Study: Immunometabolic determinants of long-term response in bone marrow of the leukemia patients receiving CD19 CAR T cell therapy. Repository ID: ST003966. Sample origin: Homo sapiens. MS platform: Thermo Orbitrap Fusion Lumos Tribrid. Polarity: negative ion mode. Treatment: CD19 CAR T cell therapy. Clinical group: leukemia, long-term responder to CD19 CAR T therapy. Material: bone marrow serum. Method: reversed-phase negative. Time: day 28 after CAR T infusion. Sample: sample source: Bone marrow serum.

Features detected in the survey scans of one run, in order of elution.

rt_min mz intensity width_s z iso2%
11.17 254.9866 7.0e5 69 - -
11.17 473.0433 4.0e5 6 - -
11.17 349.0294 3.6e5 7 - -
11.17 448.9869 3.6e5 7 - -
11.17 243.0061 3.6e5 11 - -
11.17 497.0610 2.9e5 4 - -
11.18 573.0378 3.6e5 15 - -
11.19 381.3375 6.3e5 2 - -
11.19 441.0367 4.2e5 40 - -
11.19 466.0215 2.7e5 5 - -
11.20 484.9867 3.4e5 5 - -
11.20 185.0030 3.4e5 12 - -
11.21 224.9978 3.7e5 9 - -
11.21 315.0269 3.4e5 6 - -
11.22 178.2956 8.3e5 12 - -
11.23 266.9869 7.0e5 65 - -
11.24 559.3982 1.0e6 4 - -
11.24 433.3326 6.7e5 12 - -
11.24 597.0558 4.8e5 20 - -
11.24 244.9849 4.2e5 35 - -
11.24 319.0389 3.6e5 10 - -
11.24 559.0026 3.3e5 8 - -
11.25 173.0030 5.2e5 95 - -
11.25 635.0167 3.3e5 4 - -
11.26 281.0027 8.2e5 33 - -
11.26 489.3568 6.9e5 3 - -
11.26 282.9812 5.5e5 50 - -
11.26 255.0260 5.3e5 58 - -
11.26 270.9813 4.4e5 42 - -
11.26 470.9895 4.3e5 21 - -
11.27 344.9977 8.3e5 133 - -
11.27 321.0166 7.7e5 61 - -
11.27 152.9969 7.6e5 31 - -
11.27 289.0101 6.5e5 68 - -
11.27 246.9815 5.2e5 53 - -
11.27 547.0585 5.1e5 66 - -
11.27 277.0100 4.2e5 14 - -
11.27 221.0040 4.2e5 10 - -
11.27 330.9825 3.6e5 27 - -
11.27 528.9931 3.0e5 4 - -
11.30 202.9936 6.5e5 57 - -
11.30 294.9826 4.5e5 101 - -
11.30 341.0227 3.5e5 5 - -
11.30 329.0233 3.4e5 3 - -
11.30 503.0342 3.3e5 5 - -
11.30 639.0288 3.2e5 9 - -
11.31 284.9970 1.0e6 66 - -
11.32 404.9808 3.1e5 7 - -
11.33 307.0005 1.1e6 79 - -
11.33 337.0293 8.2e5 51 - -
11.33 230.9882 6.0e5 33 - -
11.33 231.0055 5.0e5 128 - -
11.33 317.0231 4.5e5 16 - -
11.33 297.0168 3.7e5 5 - -
11.34 693.0368 3.3e5 4 - -
11.36 322.9941 1.2e6 140 - -
11.36 336.9920 1.1e6 132 - -
11.36 385.0105 1.0e6 87 - -
11.36 483.0455 1.0e6 49 - -
11.36 461.0247 8.4e5 50 - -
11.36 429.0179 8.0e5 134 - -
11.36 539.0347 7.6e5 29 - -
11.36 431.0330 7.6e5 48 - -
11.36 439.0209 7.3e5 57 - -
11.36 555.0290 7.1e5 46 - -
11.36 369.0162 7.0e5 60 - -
11.36 271.0007 6.9e5 51 - -
11.36 343.0196 6.5e5 57 - -
11.36 589.0319 6.4e5 40 - -
11.36 499.0406 6.3e5 53 - -
11.36 205.0092 5.6e5 31 - -
11.36 212.9977 5.3e5 35 - -
11.36 531.0469 4.9e5 42 - -
11.36 433.0300 4.8e5 90 - -
11.36 206.9884 4.8e5 111 - -
11.36 565.4474 4.5e5 2 - -
11.36 575.0349 4.4e5 14 - -
11.36 117.0193 4.4e5 5 - -
11.36 287.0323 4.3e5 18 - -
11.36 439.0401 4.2e5 6 - -
11.36 659.0359 4.1e5 9 - -
11.36 402.9840 3.9e5 17 - -
11.36 378.9835 3.6e5 13 - -
11.36 381.0172 1.2e6 31 - -
11.36 443.0153 1.2e6 53 - -
11.36 319.0009 1.2e6 99 - -
11.36 403.0017 1.1e6 131 - -
11.36 334.9949 1.1e6 132 - -
11.36 459.0093 1.0e6 33 - -
11.36 413.0245 1.0e6 41 - -
11.36 365.0045 9.6e5 122 - -
11.36 507.0281 9.6e5 41 - -
11.36 331.0006 9.6e5 112 - -
11.36 377.0044 9.5e5 54 - -
11.36 517.3899 9.2e5 4 - -
11.36 491.0157 8.8e5 44 - -
11.36 511.0401 8.8e5 75 - -
11.36 387.0073 8.5e5 51 - -
11.36 427.0209 8.4e5 80 - -
11.36 481.0303 8.3e5 70 - -
